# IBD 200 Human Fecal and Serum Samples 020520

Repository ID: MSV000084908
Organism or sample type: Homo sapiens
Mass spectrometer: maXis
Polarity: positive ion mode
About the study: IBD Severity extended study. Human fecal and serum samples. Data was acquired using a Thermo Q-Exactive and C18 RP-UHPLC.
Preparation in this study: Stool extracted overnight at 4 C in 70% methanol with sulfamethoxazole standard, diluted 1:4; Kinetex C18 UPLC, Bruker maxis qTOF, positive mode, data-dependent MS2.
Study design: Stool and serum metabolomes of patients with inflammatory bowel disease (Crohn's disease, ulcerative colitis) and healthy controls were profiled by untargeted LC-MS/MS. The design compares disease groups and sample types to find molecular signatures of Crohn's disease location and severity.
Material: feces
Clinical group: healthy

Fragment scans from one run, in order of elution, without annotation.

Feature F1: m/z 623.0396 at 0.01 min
Mass: 623.032 558.017 541.008 540.007 477.990 475.994 457.984 455.986 415.973 413.978 395.970 393.970 351.960 331.954 289.942
Int.: 100 26 10 80 32 17 5 15 12 10 4 15 5 8 4

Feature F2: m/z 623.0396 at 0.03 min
Mass: 623.032 558.017 541.008 540.005 478.984 477.988 475.995 457.981 455.987 415.974 413.977 395.968 393.970 351.960 331.954 289.943
Int.: 100 27 13 93 5 33 16 5 16 11 10 5 18 6 7 4

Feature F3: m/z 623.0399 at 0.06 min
Mass: 623.032 558.018 541.013 540.005 478.988 477.990 475.992 457.985 455.987 415.975 413.979 393.969 331.954 291.937 289.942
Int.: 100 27 9 93 4 33 18 5 15 12 8 17 8 4 5

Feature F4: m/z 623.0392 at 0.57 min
Mass: 623.031 559.018 558.017 541.007 540.006 477.989 475.994 457.981 455.989 415.974 413.976 395.965 393.972 353.954 351.959 331.952
Int.: 100 4 27 10 90 31 14 5 12 10 9 4 16 4 5 8

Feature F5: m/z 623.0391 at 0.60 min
Mass: 623.033 558.016 541.011 540.006 477.989 475.992 457.984 455.988 415.973 413.975 393.971 353.955 351.960 331.952
Int.: 100 33 9 87 31 15 6 18 15 9 14 4 5 8

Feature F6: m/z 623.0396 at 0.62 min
Mass: 623.031 559.023 558.016 541.007 540.006 478.986 477.990 475.994 457.985 455.989 415.972 413.978 393.972 351.960 331.955 289.944
Int.: 100 4 26 11 91 4 31 19 5 14 10 8 14 6 8 4

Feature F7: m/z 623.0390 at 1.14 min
Mass: 623.033 558.017 541.009 540.006 477.989 475.996 457.984 455.990 415.971 413.977 395.965 393.969 353.953 351.959 331.952 289.941
Int.: 100 32 9 89 32 16 5 15 11 12 4 15 4 7 6 5

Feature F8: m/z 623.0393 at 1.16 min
Mass: 623.032 558.017 541.010 540.007 477.988 475.993 457.984 455.987 415.973 413.976 393.970 351.957 331.956 289.942
Int.: 100 30 10 90 37 17 5 14 12 10 15 5 10 4

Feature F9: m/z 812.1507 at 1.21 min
Mass: 643.997 622.026 475.523 192.124 191.118 178.929 161.080 160.075 148.074
Int.: 4 3 3 7 99 3 12 100 19

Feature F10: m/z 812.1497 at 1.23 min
Mass: 644.008 622.027 192.122 191.117 161.077 160.075 148.075
Int.: 3 3 9 100 7 91 21

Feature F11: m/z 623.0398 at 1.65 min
Mass: 623.033 558.016 541.010 540.007 478.984 477.990 475.993 457.984 455.989 415.973 413.979 393.972 351.960 331.953 291.941
Int.: 91 29 12 100 5 34 21 4 13 9 13 13 8 10 4

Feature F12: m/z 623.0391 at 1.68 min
Mass: 623.031 559.019 558.016 541.009 540.006 477.989 475.995 457.982 455.990 415.975 413.978 395.966 393.970 351.956 331.953 291.941 269.937 125.991
Int.: 100 4 31 12 88 34 17 5 17 10 9 4 18 5 10 4 5 4

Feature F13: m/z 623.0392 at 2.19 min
Mass: 623.032 558.017 541.008 540.005 477.989 475.994 457.982 455.988 415.973 413.977 393.971 351.959 331.954
Int.: 100 26 10 85 41 20 6 17 13 10 15 5 6

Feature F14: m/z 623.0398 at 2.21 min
Mass: 623.032 558.017 541.013 540.006 477.989 475.993 455.989 415.970 413.976 393.972 353.956 351.962 331.953 289.943
Int.: 100 24 7 83 33 16 16 12 10 13 4 7 8 4

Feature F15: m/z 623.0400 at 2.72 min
Mass: 623.031 558.015 541.009 540.006 478.990 477.991 475.995 455.987 415.972 413.977 395.967 393.970 351.962 331.955
Int.: 100 28 9 98 4 35 17 18 13 11 5 17 8 6

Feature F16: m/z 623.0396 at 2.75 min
Mass: 623.031 558.016 541.006 540.005 478.993 477.991 475.993 457.984 455.987 415.972 413.976 393.972 353.957 351.962 331.956
Int.: 100 29 9 90 4 31 17 5 15 11 8 17 4 6 7

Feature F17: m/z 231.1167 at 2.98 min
Mass: 169.086 168.078 167.073 159.100 158.096 157.088 156.080 154.065 144.078 143.073 132.083 130.067 129.072 118.064 117.061 103.056 91.055
Int.: 9 20 21 6 54 23 15 15 20 100 5 20 7 5 7 5 7

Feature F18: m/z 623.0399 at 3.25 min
Mass: 623.032 558.015 541.010 540.006 478.983 477.988 475.994 457.982 455.990 415.974 413.978 393.968 351.962 331.954
Int.: 100 24 11 91 4 33 20 5 14 12 14 16 7 6

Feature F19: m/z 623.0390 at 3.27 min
Mass: 623.032 558.016 541.007 540.006 477.988 475.995 457.984 455.986 415.973 413.978 395.969 393.970 351.958 331.953 289.944 125.989
Int.: 100 31 12 98 30 17 4 14 8 10 4 16 6 8 5 4

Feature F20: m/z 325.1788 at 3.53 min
Mass: 291.966 195.107 191.068 182.080 178.085 165.073 164.071 162.063 148.104 137.077 137.056 136.075 126.093 125.080 125.061 124.076 122.058 119.087 115.052 108.079 105.045 83.086
Int.: 5 5 5 11 5 7 67 6 6 14 5 100 14 5 5 8 5 5 5 12 4 11

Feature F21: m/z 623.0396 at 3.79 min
Mass: 623.032 558.016 541.007 540.006 477.989 475.993 457.983 455.988 415.974 413.977 393.971 373.974 351.960 331.952 289.943 287.949
Int.: 100 35 11 99 30 22 5 18 12 11 22 4 5 10 6 4

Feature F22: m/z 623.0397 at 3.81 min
Mass: 623.032 559.016 558.016 541.009 540.006 477.990 475.993 457.984 455.986 415.973 413.976 393.971 351.961 331.952 329.960 291.938 289.945 125.992
Int.: 100 4 31 9 89 37 20 5 13 15 12 17 9 6 5 5 4 5

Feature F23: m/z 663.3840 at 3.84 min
Mass: 663.375 661.284 646.346 622.030 548.788 515.324 498.318 458.267 442.243 441.235 337.124 294.189 293.186 278.195 277.190 222.113 221.130 220.145 208.123 207.121 206.116 205.131
Int.: 100 1 2 3 1 8 3 2 2 3 1 3 6 3 21 10 1 2 2 5 34 3

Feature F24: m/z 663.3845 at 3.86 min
Mass: 622.032 583.275 516.319 515.323 497.310 489.137 458.268 442.241 441.243 339.102 301.076 294.192 293.184 278.193 277.191 223.113 222.110 207.120 206.118 205.133 180.104 100.076
Int.: 15 4 6 11 4 3 5 6 8 4 4 5 14 13 41 5 23 8 100 4 9 4

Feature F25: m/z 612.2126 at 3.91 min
Mass: 610.312 596.215 592.246 514.273 491.111 361.170 304.088 303.088 270.144 237.122 195.023 177.051 153.015 86.095 85.028
Int.: 7 5 5 6 6 5 33 100 5 5 6 5 10 8 12

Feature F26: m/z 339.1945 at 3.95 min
Mass: 281.083 259.070 223.087 223.061 195.089 183.083 182.081 165.071 164.071 161.078 137.080 136.075 133.100 122.060 95.992
Int.: 4 4 6 4 4 5 8 16 97 5 14 100 5 5 4

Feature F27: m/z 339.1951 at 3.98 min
Mass: 289.148 277.136 182.079 171.118 165.072 164.070 155.069 144.080 137.079 136.075 134.071 133.063 124.077 115.052 107.050 96.045 95.049 81.070
Int.: 3 3 6 4 5 100 3 3 18 50 4 7 6 4 4 3 4 4

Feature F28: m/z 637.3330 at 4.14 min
Mass: 635.302 513.247 512.240 510.221 470.255 469.256 468.247 346.182 345.174 344.172 343.164
Int.: 3 8 10 3 9 26 8 4 26 100 41

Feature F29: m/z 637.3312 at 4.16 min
Mass: 637.323 513.240 512.240 470.261 469.256 468.254 346.177 345.176 344.173 343.163 271.142
Int.: 34 5 18 7 23 4 2 17 100 33 3

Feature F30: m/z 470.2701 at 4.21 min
Mass: 470.271 468.291 351.219 346.183 345.180 344.172 327.162 285.159 180.103 166.084 164.069 156.079 126.090 110.072
Int.: 21 8 6 24 100 20 5 9 17 5 11 8 8 8
